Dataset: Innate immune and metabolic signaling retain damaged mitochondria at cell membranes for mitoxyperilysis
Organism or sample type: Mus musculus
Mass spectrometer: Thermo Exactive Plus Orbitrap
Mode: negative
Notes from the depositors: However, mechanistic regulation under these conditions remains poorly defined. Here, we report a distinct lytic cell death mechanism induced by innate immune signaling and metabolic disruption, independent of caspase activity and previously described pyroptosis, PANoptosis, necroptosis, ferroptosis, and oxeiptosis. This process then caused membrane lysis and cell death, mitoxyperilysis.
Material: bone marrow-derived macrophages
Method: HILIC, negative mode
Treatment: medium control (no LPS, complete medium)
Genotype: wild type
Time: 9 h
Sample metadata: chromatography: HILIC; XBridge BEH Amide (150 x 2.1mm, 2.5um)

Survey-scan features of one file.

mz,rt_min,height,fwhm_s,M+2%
204.9449,19.25,3.3e4,26,-
604.2095,19.29,6.6e5,19,-
686.2153,19.29,3.7e5,17,-
544.1873,19.29,3.6e5,17,-
654.0135,19.29,3.5e5,24,-
383.1195,19.29,3.4e5,10,-
425.1301,19.29,3.0e5,19,-
525.1429,19.29,2.9e5,12,-
547.1245,19.29,2.3e5,12,-
607.1468,19.29,1.9e5,7,-
140.9727,19.29,1.9e5,22,-
818.0214,19.29,1.5e5,22,-
101.0244,19.29,1.3e5,14,-
689.1520,19.29,9.3e4,10,-
614.0486,19.29,7.6e4,19,-
629.1298,19.29,6.8e4,10,-
586.0250,19.29,6.8e4,17,-
504.0211,19.29,6.5e4,24,-
580.1659,19.29,3.2e4,14,-
408.0030,19.33,8.6e5,29,-
572.0094,19.33,3.9e5,26,-
736.0173,19.33,2.3e5,22,-
141.0002,19.33,1.7e5,19,-
161.0456,19.33,9.2e4,19,-
492.9480,19.33,9.0e4,38,-
141.2379,19.33,4.5e4,26,-
289.1151,19.37,9.7e5,10,-
304.0178,19.37,8.7e5,38,-
311.0971,19.37,4.5e5,7,-
246.1457,19.37,2.3e5,12,-
570.1861,19.37,1.9e5,12,-
287.1470,19.37,1.5e5,14,-
328.1487,19.37,1.4e5,14,-
398.9819,19.37,1.0e5,19,-
434.0093,19.37,7.4e4,14,-
247.9707,19.37,7.1e4,17,-
403.0003,19.37,6.2e4,17,-
141.0547,19.37,5.7e4,40,-
410.1517,19.37,5.6e4,10,-
342.8952,19.37,5.1e4,19,-
